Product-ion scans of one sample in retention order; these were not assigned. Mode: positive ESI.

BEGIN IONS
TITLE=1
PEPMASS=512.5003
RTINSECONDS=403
88.044 69
181.066 70
184.869 136
228.217 75
256.249 889
257.252 186
283.249 999
284.252 231
510.333 76
512.501 536
END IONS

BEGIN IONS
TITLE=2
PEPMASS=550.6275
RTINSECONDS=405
183.132 36
184.865 33
229.137 58
267.100 24
298.339 30
305.128 24
413.258 24
494.002 28
547.466 25
550.627 999
END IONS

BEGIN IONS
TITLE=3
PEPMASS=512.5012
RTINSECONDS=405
80.913 87
181.063 104
184.869 166
256.247 999
257.252 226
283.249 829
284.254 260
311.288 105
510.345 247
512.501 605
END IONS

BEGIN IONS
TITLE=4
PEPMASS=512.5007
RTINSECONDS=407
228.214 91
256.248 999
257.253 272
283.250 825
284.250 133
311.281 68
509.249 69
510.232 78
510.346 126
512.500 610
END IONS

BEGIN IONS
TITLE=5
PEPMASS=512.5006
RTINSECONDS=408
123.016 129
181.064 121
228.216 76
256.248 999
257.250 218
283.250 727
284.252 215
311.282 106
510.332 93
512.497 522
END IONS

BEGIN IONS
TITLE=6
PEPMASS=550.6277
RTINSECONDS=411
179.051 35
184.870 43
209.066 37
229.137 125
295.137 23
296.320 27
298.336 52
326.201 25
511.293 24
550.625 999
END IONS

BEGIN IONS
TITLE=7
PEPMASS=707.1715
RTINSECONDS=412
184.871 29
299.054 31
495.262 25
551.339 61
607.395 89
705.381 48
705.463 50
705.497 55
707.171 999
END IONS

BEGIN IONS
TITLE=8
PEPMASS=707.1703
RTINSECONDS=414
80.914 14
357.055 21
359.021 21
495.258 17
551.326 32
607.389 31
663.462 20
664.470 14
703.551 15
707.171 999
END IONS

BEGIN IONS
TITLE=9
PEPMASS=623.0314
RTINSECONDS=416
331.944 148
393.963 253
413.971 151
415.966 153
455.983 247
475.989 268
477.985 409
540.004 999
558.016 338
623.031 812
END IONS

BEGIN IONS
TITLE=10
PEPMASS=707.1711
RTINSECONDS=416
225.026 22
299.050 30
355.058 28
356.070 34
357.060 36
495.265 18
551.326 33
607.386 29
705.506 25
707.171 999
END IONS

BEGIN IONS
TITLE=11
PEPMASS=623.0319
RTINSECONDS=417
331.944 179
393.963 244
413.971 164
415.966 173
455.983 224
475.990 243
477.986 418
540.003 999
558.014 368
623.031 808
END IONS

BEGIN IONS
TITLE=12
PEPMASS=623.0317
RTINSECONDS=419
331.943 136
393.963 254
413.971 179
415.967 150
455.982 221
475.992 213
477.985 354
540.004 999
558.014 331
623.031 848
END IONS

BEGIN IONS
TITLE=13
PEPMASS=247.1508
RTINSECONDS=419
83.028 50
98.027 18
107.031 101
120.054 25
124.059 999
125.062 77
148.063 204
149.064 29
154.050 35
165.090 138
END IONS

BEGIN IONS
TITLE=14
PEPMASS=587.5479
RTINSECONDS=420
158.945 36
184.869 36
242.834 31
519.259 122
558.015 72
585.452 46
586.041 27
587.545 999
END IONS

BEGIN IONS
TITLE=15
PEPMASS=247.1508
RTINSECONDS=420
83.026 23
107.031 119
120.052 34
121.059 19
124.060 999
125.062 52
148.062 250
154.050 28
165.092 74
189.097 30
END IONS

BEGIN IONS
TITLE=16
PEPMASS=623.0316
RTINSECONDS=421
331.943 101
393.962 221
413.970 110
415.965 125
455.982 174
475.989 208
477.985 357
540.003 999
558.015 317
623.031 866
END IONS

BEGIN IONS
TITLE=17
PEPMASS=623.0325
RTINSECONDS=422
351.950 113
393.962 236
413.972 193
415.964 128
455.982 228
475.989 237
477.984 396
540.004 999
558.015 340
623.032 836
END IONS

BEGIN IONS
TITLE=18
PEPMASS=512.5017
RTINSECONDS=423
184.869 189
228.218 68
256.248 999
257.251 213
274.259 106
283.251 599
284.252 161
311.279 103
509.264 69
512.501 416
END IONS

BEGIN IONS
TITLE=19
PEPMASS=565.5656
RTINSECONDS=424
281.282 185
282.267 938
283.271 218
284.281 149
299.293 163
309.314 119
310.298 999
311.302 283
327.326 127
563.391 88
END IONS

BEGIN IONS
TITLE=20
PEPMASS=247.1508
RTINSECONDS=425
65.997 20
83.026 38
98.030 21
107.030 112
120.054 46
124.059 999
125.062 55
148.061 264
154.050 26
165.090 77
END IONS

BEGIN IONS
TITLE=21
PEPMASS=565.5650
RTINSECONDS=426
281.283 121
282.266 920
283.267 166
284.282 72
299.294 125
309.317 169
310.299 999
311.303 202
327.324 158
563.380 99
END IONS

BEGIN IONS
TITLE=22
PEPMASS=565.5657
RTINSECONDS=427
281.279 151
282.266 855
283.268 225
284.278 97
299.293 161
309.316 165
310.298 999
311.298 276
312.311 79
327.329 150
END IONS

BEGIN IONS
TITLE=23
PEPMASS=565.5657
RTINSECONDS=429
281.282 152
282.266 999
283.269 275
284.276 66
299.295 128
309.314 181
310.298 856
311.301 317
312.308 49
327.326 107
END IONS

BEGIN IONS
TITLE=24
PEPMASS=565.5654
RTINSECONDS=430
281.281 158
282.266 852
283.269 225
284.274 57
299.295 185
309.314 140
310.299 999
311.301 188
312.314 77
327.326 86
END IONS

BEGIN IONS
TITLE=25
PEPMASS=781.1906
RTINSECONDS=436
116.115 87
167.032 24
282.049 24
284.993 28
299.052 27
355.061 69
356.064 43
357.059 41
777.561 24
781.190 999
END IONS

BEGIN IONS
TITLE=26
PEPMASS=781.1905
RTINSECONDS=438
116.113 57
184.871 32
226.933 40
299.049 54
341.011 39
356.060 42
607.399 32
779.358 32
779.509 44
781.191 999
END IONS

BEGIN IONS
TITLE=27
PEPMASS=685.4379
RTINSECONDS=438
685.436 999
685.573 7
END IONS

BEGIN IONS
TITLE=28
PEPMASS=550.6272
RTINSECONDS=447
123.013 28
158.939 20
184.866 20
193.067 24
229.139 47
267.109 17
293.091 17
298.337 67
313.169 62
550.627 999
END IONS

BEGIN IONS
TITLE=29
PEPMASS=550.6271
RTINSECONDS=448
90.945 32
183.130 22
184.865 21
209.922 20
229.133 23
298.335 69
313.170 22
547.318 19
548.360 26
550.627 999
END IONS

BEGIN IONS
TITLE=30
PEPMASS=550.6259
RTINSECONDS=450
90.946 23
158.940 32
184.867 27
221.093 23
229.137 22
251.107 31
298.333 40
313.172 22
485.352 20
550.627 999
END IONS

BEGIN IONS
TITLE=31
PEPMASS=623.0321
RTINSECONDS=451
289.934 122
393.962 176
413.974 110
415.966 229
455.982 258
475.992 254
477.985 409
540.003 999
558.016 328
623.030 835
END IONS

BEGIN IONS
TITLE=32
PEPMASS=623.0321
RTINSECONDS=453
393.963 229
413.966 150
415.967 101
455.984 135
475.988 235
477.986 351
540.005 999
541.005 104
558.015 335
623.030 820
END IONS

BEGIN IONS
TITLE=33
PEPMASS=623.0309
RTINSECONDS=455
331.942 101
393.960 200
413.969 151
415.967 146
455.981 212
475.990 224
477.985 327
540.003 999
558.019 275
623.030 659
END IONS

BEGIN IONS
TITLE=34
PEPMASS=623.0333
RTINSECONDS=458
393.964 272
413.971 137
415.965 160
455.983 215
475.987 211
477.985 406
540.004 999
541.002 107
558.012 336
623.034 848
END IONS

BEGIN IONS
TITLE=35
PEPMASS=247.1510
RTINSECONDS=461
65.998 29
83.029 47
107.030 116
124.060 999
125.063 39
148.062 218
149.064 15
154.053 17
165.090 87
189.095 29
END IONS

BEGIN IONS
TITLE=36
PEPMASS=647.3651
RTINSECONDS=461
90.944 43
132.961 48
441.280 31
644.530 33
645.332 31
645.436 34
645.462 41
645.502 51
645.546 53
647.364 999
END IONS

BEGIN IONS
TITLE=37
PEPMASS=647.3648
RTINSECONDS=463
90.944 27
123.012 23
158.940 34
175.012 19
226.934 25
441.284 22
587.543 20
645.483 49
645.539 21
647.365 999
END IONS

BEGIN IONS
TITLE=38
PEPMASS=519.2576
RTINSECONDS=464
82.910 39
104.961 30
158.940 31
184.868 49
211.070 28
516.438 37
517.269 29
517.364 176
517.463 33
519.257 999
END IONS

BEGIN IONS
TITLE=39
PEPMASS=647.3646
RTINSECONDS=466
158.942 39
184.868 15
195.079 14
240.949 13
347.164 13
608.422 17
645.351 13
645.495 14
645.545 20
647.364 999
END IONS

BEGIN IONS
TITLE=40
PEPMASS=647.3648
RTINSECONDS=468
90.944 24
226.935 26
347.176 20
348.166 22
437.192 21
608.421 77
644.534 22
644.564 26
645.386 22
647.367 999
END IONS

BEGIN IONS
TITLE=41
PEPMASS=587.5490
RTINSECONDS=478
158.940 38
175.012 33
184.865 27
237.857 30
519.256 379
520.261 118
521.265 40
585.450 165
585.521 55
587.548 999
END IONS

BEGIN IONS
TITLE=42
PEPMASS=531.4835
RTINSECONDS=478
90.945 131
123.015 37
158.941 153
184.868 56
226.935 49
529.294 56
529.352 53
529.410 56
529.455 67
531.484 999
END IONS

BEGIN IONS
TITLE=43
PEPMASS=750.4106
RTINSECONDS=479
88.080 111
158.939 34
685.434 63
693.342 43
709.383 999
710.387 586
711.385 546
712.388 201
713.388 52
750.414 34
END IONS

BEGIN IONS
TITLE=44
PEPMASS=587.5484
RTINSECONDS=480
123.015 33
132.961 42
319.211 31
519.254 295
520.261 104
521.257 31
585.295 36
585.450 241
585.518 61
587.546 999
END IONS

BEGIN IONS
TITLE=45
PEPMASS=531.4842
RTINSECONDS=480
90.943 80
104.961 47
158.941 64
175.008 37
226.932 81
279.110 38
529.238 44
529.368 40
529.447 108
531.484 999
END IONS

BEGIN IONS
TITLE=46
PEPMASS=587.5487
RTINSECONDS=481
90.944 31
158.940 36
176.991 47
216.908 36
497.267 27
519.259 392
520.264 100
585.451 149
585.517 47
587.547 999
END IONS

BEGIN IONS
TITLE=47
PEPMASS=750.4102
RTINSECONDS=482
88.080 40
158.940 56
216.903 32
226.934 72
685.451 42
709.381 999
710.385 548
711.382 639
712.391 170
713.383 50
END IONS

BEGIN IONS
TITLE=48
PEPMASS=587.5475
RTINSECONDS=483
90.946 39
158.943 48
176.991 43
214.947 30
437.192 30
497.274 30
519.259 241
520.259 115
585.451 221
587.546 999
END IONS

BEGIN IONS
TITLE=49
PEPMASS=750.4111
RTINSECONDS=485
88.080 113
158.940 36
226.935 50
685.433 40
693.351 37
709.382 999
710.385 521
711.383 573
712.382 278
713.388 61
END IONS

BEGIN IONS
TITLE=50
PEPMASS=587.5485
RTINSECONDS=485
134.975 37
158.941 64
176.993 35
181.061 28
255.216 28
519.256 358
520.266 147
585.444 241
585.512 37
587.548 999
END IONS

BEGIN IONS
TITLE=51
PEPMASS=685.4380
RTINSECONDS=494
683.425 6
685.437 999
END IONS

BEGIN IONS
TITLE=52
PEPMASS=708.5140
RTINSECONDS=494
226.932 165
439.197 120
495.262 810
496.267 222
551.326 771
552.330 346
607.389 999
608.391 389
663.453 420
664.465 191
END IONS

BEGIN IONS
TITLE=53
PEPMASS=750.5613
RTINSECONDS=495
88.080 999
158.941 96
200.929 78
226.935 85
240.952 119
685.437 903
686.439 249
687.450 61
709.387 59
711.395 68
END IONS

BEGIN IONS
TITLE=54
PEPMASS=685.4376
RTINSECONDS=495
685.437 999
END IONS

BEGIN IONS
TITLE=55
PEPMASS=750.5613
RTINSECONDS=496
88.080 823
158.941 26
172.958 30
226.933 74
240.951 55
685.437 999
686.439 358
687.444 48
709.383 36
712.379 34
END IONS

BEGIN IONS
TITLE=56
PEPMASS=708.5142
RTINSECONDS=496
439.200 155
495.263 999
496.268 246
551.328 967
552.333 402
553.331 82
607.392 866
608.395 361
663.453 520
664.458 317
END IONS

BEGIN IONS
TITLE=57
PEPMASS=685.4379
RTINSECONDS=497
685.437 999
END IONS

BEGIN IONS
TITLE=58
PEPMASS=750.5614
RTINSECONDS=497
86.063 20
88.080 999
89.083 49
226.937 26
240.950 38
685.436 998
686.439 304
687.435 35
703.443 21
709.381 29
END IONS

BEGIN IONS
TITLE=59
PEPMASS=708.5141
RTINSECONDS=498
439.197 171
495.263 843
496.265 317
551.327 999
552.331 360
607.390 792
608.393 344
609.400 77
663.453 482
664.459 269
END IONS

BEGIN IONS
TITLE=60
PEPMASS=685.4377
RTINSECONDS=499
685.437 999
END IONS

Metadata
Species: Staphylococcus sp.
Acquired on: impact HD
Preparation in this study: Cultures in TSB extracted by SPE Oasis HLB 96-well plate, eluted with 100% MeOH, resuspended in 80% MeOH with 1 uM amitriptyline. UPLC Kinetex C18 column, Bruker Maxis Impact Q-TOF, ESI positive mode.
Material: culture extract of skin isolate
Extract: SPE HLB, 100% MeOH elution
Medium: TSB
Setting: human skin isolate
Data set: Human Skin Microbiome Isolates
